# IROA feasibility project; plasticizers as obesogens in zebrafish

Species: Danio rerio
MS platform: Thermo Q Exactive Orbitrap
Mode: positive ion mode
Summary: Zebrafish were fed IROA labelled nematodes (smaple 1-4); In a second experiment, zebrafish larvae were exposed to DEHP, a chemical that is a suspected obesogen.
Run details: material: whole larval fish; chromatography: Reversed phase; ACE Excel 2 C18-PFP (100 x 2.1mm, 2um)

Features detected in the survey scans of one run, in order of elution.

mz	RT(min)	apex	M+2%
232.128	6.67	2.1e5	-
224.111	6.67	9.6e4	-
339.193	6.67	2.7e5	-
99.014	6.68	1.2e5	-
128.118	6.68	4.9e4	-
210.062	6.69	1.6e5	-
87.092	6.69	5.5e4	-
77.999	6.69	6.8e4	-
154.027	6.69	4.4e4	-
299.082	6.69	1.8e5	-
353.146	6.70	1.2e5	-
236.110	6.71	1.9e5	-
250.093	6.71	6.6e4	-
247.167	6.73	1.1e5	-
316.671	6.73	9.6e4	-
100.076	6.73	4.4e4	-
147.076	6.73	7.7e4	-
228.133	6.73	6.2e4	-
83.037	6.74	7.8e4	-
171.066	6.74	4.1e4	-
367.149	6.75	5.4e4	-
234.123	6.75	8.0e4	-
303.166	6.77	1.4e5	-
90.550	6.77	6.7e4	-
236.110	6.77	2.0e5	-
233.092	6.78	4.2e4	-
203.138	6.78	8.6e4	-
320.185	6.78	6.0e4	-
393.086	6.79	8.6e4	-
193.131	6.79	5.7e4	-
211.094	6.79	5.1e4	-
90.521	6.79	1.1e5	-
159.065	6.80	7.7e4	-
248.124	6.81	1.9e5	-
90.055	6.81	1.9e5	-
260.160	6.81	9.0e4	-
333.175	6.81	7.0e4	-
240.105	6.82	8.5e4	-
159.113	6.82	4.2e4	-
180.159	6.82	7.0e4	-
152.128	6.82	4.9e4	-
249.139	6.84	6.6e4	-
215.655	6.84	1.3e5	-
83.536	6.84	9.7e4	-
233.149	6.84	6.2e4	-
165.113	6.85	5.3e4	-
320.697	6.85	4.7e4	-
187.094	6.85	4.1e4	-
156.966	6.86	6.0e4	-
170.117	6.86	5.8e4	-
296.843	6.86	2.2e5	-
228.133	6.87	8.0e4	-
219.711	6.87	5.5e4	-
180.102	6.88	4.4e4	-
224.110	6.89	8.8e4	-
232.128	6.89	1.9e5	-
176.105	6.89	5.3e4	-
111.044	6.90	2.1e5	-
129.055	6.90	8.1e4	-
339.520	6.90	6.0e4	-
508.776	6.90	6.0e4	-
175.613	6.90	4.6e4	-
210.112	6.91	1.3e5	-
122.096	6.91	1.1e5	-
83.037	6.92	8.7e4	-
90.550	6.93	7.4e4	-
237.085	6.93	7.7e4	-
183.099	6.94	5.3e4	-
143.106	6.95	4.1e4	-
168.043	6.95	2.9e5	-
179.550	6.95	1.2e5	-
156.534	6.95	5.8e4	-
176.972	6.96	1.5e5	-
186.956	6.97	1.3e5	-
229.154	6.97	5.2e4	-
311.122	6.97	9.5e4	-
90.506	6.98	5.7e4	-
261.143	7.00	1.1e5	-
181.072	7.00	5.4e4	-
296.097	7.00	3.0e5	-
176.531	7.00	1.8e5	-
318.079	7.00	1.6e5	-
173.129	7.00	6.6e4	-
224.127	7.00	6.0e4	-
168.065	7.02	8.9e4	-
90.550	7.02	6.5e4	-
83.536	7.03	8.8e4	-
231.170	7.03	8.4e4	-
122.528	7.04	1.0e5	-
129.055	7.04	1.2e5	-
111.044	7.04	1.1e5	-
134.037	7.04	1.0e5	-
101.060	7.04	7.0e4	-
147.065	7.04	4.1e4	-
134.044	7.05	2.2e5	-
237.123	7.05	1.5e5	-
178.123	7.05	2.7e5	-
77.999	7.05	6.4e4	-
139.052	7.06	5.7e4	-
256.175	7.07	2.1e5	-
